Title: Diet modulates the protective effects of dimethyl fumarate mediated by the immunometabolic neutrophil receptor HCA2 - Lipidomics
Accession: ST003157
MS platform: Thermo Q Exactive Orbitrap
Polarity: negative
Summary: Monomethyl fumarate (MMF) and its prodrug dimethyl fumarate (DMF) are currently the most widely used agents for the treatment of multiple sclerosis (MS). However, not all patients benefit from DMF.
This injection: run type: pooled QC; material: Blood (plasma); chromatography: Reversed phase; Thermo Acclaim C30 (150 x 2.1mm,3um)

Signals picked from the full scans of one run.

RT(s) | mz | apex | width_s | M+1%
78 | 395.096 | 2.3e5 | 17 | -
78 | 333.007 | 1.6e5 | 17 | -
78 | 544.877 | 1.1e5 | 10 | -
78 | 374.052 | 1.1e5 | 10 | -
80 | 321.043 | 3.3e5 | 12 | -
80 | 1256.666 | 1.4e5 | 11 | 107
83 | 277.073 | 4.8e5 | 8 | -
83 | 281.139 | 2.2e5 | 12 | -
83 | 316.041 | 1.4e5 | 11 | -
85 | 582.271 | 3.9e5 | 13 | 48
85 | 351.012 | 3.7e5 | 15 | -
85 | 496.274 | 3.2e5 | 15 | -
85 | 352.996 | 2.3e5 | 8 | -
85 | 366.984 | 2.1e5 | 26 | -
88 | 313.065 | 2.9e5 | 16 | -
88 | 357.029 | 1.2e5 | 21 | -
88 | 353.010 | 7.4e4 | 14 | -
88 | 351.021 | 7.0e4 | 18 | -
91 | 347.003 | 2.8e5 | 19 | -
91 | 283.155 | 2.6e5 | 19 | -
91 | 449.275 | 2.6e5 | 11 | -
91 | 441.243 | 1.0e5 | 10 | -
93 | 439.246 | 4.1e5 | 11 | -
93 | 315.127 | 3.4e5 | 10 | -
93 | 348.999 | 1.3e5 | 25 | -
93 | 359.189 | 1.2e5 | 13 | -
93 | 403.270 | 1.1e5 | 7 | -
93 | 696.018 | 7.0e4 | 17 | -
93 | 368.984 | 6.0e4 | 10 | -
95 | 497.167 | 2.4e5 | 10 | 29
95 | 453.285 | 1.6e5 | 8 | -
95 | 331.191 | 1.5e5 | 8 | -
95 | 556.325 | 1.4e5 | 8 | -
95 | 373.002 | 1.0e5 | 19 | -
95 | 681.056 | 9.6e4 | 12 | -
95 | 273.072 | 7.5e4 | 13 | -
96 | 419.078 | 9.9e4 | 11 | -
96 | 665.086 | 9.2e4 | 7 | -
96 | 674.034 | 7.6e4 | 11 | -
96 | 401.254 | 7.0e4 | 7 | -
96 | 418.999 | 6.9e4 | 14 | -
96 | 747.005 | 6.6e4 | 15 | -
96 | 702.032 | 5.2e4 | 14 | -
98 | 365.023 | 2.2e5 | 9 | -
98 | 405.264 | 2.0e5 | 12 | -
98 | 309.040 | 1.2e5 | 11 | -
98 | 703.038 | 7.9e4 | 14 | -
98 | 367.020 | 7.6e4 | 8 | -
98 | 719.007 | 5.8e4 | 21 | -
98 | 697.024 | 5.4e4 | 14 | -
98 | 284.158 | 4.0e4 | 9 | -
99 | 501.322 | 1.1e5 | 13 | -
99 | 438.213 | 7.0e4 | 9 | -
99 | 309.170 | 5.9e4 | 10 | -
99 | 301.008 | 5.9e4 | 14 | -
101 | 341.999 | 4.2e5 | 39 | -
101 | 395.243 | 3.0e5 | 11 | 27
101 | 431.220 | 1.3e5 | 10 | -
101 | 393.228 | 4.4e4 | 9 | -
101 | 756.963 | 4.4e4 | 17 | -
101 | 433.217 | 4.1e4 | 7 | -
101 | 580.325 | 3.6e4 | 13 | -
101 | 1078.970 | 3.4e4 | 27 | -
103 | 313.238 | 1.6e5 | 21 | -
103 | 311.222 | 9.2e4 | 19 | -
103 | 491.337 | 7.5e4 | 10 | -
103 | 761.354 | 6.3e4 | 10 | -
103 | 604.326 | 3.2e4 | 10 | -
105 | 300.005 | 4.4e5 | 42 | -
105 | 267.114 | 2.0e5 | 11 | 22
105 | 257.176 | 6.8e4 | 13 | -
105 | 349.238 | 6.7e4 | 13 | -
105 | 711.986 | 6.4e4 | 39 | 62
105 | 263.165 | 5.8e4 | 14 | -
105 | 391.285 | 5.8e4 | 16 | -
105 | 348.233 | 4.3e4 | 9 | -
105 | 256.015 | 4.3e4 | 27 | -
105 | 690.004 | 4.1e4 | 27 | -
105 | 778.966 | 3.4e4 | 32 | -
105 | 552.255 | 3.1e4 | 10 | -
106 | 281.175 | 5.6e4 | 13 | -
106 | 344.016 | 4.1e4 | 9 | -
108 | 424.247 | 2.3e5 | 10 | 23
108 | 420.218 | 1.3e5 | 13 | 32
108 | 772.953 | 3.2e4 | 36 | -
111 | 688.998 | 6.9e4 | 30 | -
111 | 343.062 | 4.7e4 | 10 | -
111 | 655.443 | 3.9e4 | 20 | -
111 | 396.215 | 3.5e4 | 10 | -
112 | 314.242 | 3.4e4 | 18 | -
113 | 375.254 | 3.7e4 | 10 | -
113 | 510.284 | 3.4e4 | 10 | -
113 | 547.957 | 3.3e4 | 33 | -
115 | 733.970 | 5.3e4 | 39 | -
115 | 346.055 | 3.2e4 | 20 | -
116 | 283.191 | 9.8e4 | 11 | 18
116 | 295.191 | 5.6e4 | 13 | -
116 | 403.065 | 3.8e4 | 11 | -
116 | 685.288 | 3.4e4 | 14 | -
118 | 350.125 | 5.3e4 | 10 | -
